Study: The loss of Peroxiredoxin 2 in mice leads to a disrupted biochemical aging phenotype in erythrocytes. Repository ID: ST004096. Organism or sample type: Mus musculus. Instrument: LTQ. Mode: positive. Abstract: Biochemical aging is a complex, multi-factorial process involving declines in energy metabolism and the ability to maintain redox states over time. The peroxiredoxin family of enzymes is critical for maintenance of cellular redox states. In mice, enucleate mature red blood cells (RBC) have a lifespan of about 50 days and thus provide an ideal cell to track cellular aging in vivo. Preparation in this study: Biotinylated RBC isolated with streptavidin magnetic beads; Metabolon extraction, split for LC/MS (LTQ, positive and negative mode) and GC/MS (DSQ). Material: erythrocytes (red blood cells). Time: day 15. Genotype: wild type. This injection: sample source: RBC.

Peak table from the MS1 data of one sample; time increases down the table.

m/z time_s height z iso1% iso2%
193.1 76 1.1e4 - - -
583.7 76 9.1e3 - - -
344.1 76 3.2e4 1 18 -
121.1 76 2.7e4 - - -
352.2 76 1.2e4 - - -
216.1 76 9.6e3 - - -
366.1 77 1.5e4 1 29 -
230.1 77 1.1e4 - - -
245.1 77 9.5e3 - - -
278.3 77 9.2e3 - - -
411.0 77 1.1e4 - - -
276.1 77 2.0e4 1 28 -
242.2 77 7.7e3 - - -
129.1 78 6.1e4 - - -
206.1 78 1.2e4 - - -
323.4 78 8.3e3 - - -
232.1 78 7.8e3 - - -
517.3 78 7.8e3 - - -
279.0 78 3.5e4 - - -
145.1 78 3.5e4 - - -
470.1 78 3.3e4 1 16 10
234.0 78 2.5e4 - - -
235.0 78 1.6e4 - - -
194.1 78 1.5e4 - - -
237.2 78 1.2e4 - - -
312.3 78 1.1e4 - - -
191.1 78 1.0e4 - - -
238.0 78 9.9e3 - - -
329.4 78 9.3e3 - - -
130.1 79 6.6e4 - - -
147.1 79 5.2e4 - - -
138.2 79 4.3e4 - - -
336.1 79 1.6e4 - - -
146.1 79 1.5e4 - - -
556.1 79 1.2e4 1 39 -
180.2 79 2.7e4 - - -
274.1 79 2.4e4 1 21 -
424.1 79 1.5e4 - - -
273.4 79 8.3e3 - - -
314.2 80 8.3e3 - - -
